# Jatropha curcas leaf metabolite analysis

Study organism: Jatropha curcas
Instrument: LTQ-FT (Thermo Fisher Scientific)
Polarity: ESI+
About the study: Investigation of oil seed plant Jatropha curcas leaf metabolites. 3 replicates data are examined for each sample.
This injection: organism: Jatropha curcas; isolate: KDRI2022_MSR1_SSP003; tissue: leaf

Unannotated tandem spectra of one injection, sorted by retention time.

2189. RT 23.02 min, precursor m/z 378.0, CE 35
# 33-100%
309.9

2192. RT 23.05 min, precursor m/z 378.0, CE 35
# 33-100%
309.9

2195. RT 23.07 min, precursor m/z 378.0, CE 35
# 33-100%
310.0

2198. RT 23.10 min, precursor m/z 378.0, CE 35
# 33-100%
310.0

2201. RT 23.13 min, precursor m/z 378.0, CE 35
# 33-100%
310.0

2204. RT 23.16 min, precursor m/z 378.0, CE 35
# 33-100%
310.1

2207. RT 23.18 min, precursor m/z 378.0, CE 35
# 33-100%
310.0

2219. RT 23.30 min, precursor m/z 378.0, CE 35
# 33-100%
310.0

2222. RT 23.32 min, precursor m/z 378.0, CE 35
# 33-100%
310.0

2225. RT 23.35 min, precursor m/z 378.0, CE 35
# 33-100%
310.0

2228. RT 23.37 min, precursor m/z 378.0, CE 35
# 33-100%
310.0

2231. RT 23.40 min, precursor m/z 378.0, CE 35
# 33-100%
310.0
